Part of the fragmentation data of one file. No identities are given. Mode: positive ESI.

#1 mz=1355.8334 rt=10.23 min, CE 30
[709.3810, 999] [1355.8328, 715] [693.3499, 278] [487.1811, 49] [471.1507, 41]

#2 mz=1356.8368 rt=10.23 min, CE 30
[709.3810, 999] [1356.8368, 969] [710.3840, 675] [693.3495, 234] [694.3507, 184] [471.1516, 47] [487.1835, 44] [709.3101, 41] [699.3560, 36] [1318.3402, 33]

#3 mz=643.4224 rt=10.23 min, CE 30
[59.0610, 999] [270.8542, 316] [145.1009, 298] [314.8074, 297] [78.9766, 280] [90.9203, 271] [211.1499, 253] [71.0095, 226]

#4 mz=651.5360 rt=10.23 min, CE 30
[59.0611, 999] [57.0706, 159] [148.1204, 128] [444.3010, 89] [147.1166, 83] [293.1211, 71] [58.0740, 64] [237.0583, 53] [235.0519, 51] [350.1841, 50]

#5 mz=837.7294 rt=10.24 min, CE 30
[59.0611, 999] [706.9107, 41] [799.4138, 41] [372.9684, 34] [229.7911, 33] [112.8774, 32] [478.3902, 32] [184.0203, 31]

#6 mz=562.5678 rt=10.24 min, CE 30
[59.0611, 999] [256.2634, 97] [324.3626, 97] [88.1129, 55] [57.0707, 52] [527.1802, 41] [193.2008, 31] [71.0862, 30]

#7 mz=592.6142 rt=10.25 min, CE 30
[59.0611, 999]

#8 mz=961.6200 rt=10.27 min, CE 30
[961.6138, 999] [908.5238, 781] [119.0859, 613] [943.4733, 512] [809.9387, 497] [348.2835, 434] [80.1008, 399] [253.9310, 398] [114.9728, 379] [158.1701, 357]

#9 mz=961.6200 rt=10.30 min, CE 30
[908.5203, 999] [961.6135, 567] [487.0172, 423] [387.7457, 390] [943.4702, 370] [772.7506, 334] [353.0596, 319] [77.0385, 307] [230.2715, 302] [250.2186, 302]

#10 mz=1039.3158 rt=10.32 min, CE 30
[986.4508, 999] [946.2008, 879] [762.1150, 868] [683.8252, 759] [305.8925, 737] [322.1502, 719] [278.1615, 703]

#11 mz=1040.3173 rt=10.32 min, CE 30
[494.8160, 999] [333.9823, 997] [73.8898, 957] [349.0346, 919] [565.1378, 917] [592.6168, 899] [398.1594, 892] [125.0961, 857]

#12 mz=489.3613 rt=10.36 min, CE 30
[489.3607, 999] [377.2354, 393] [265.1105, 389] [321.1729, 374] [209.0480, 307] [433.2980, 215] [152.9854, 84] [227.0584, 47] [170.9961, 43] [186.9911, 42]
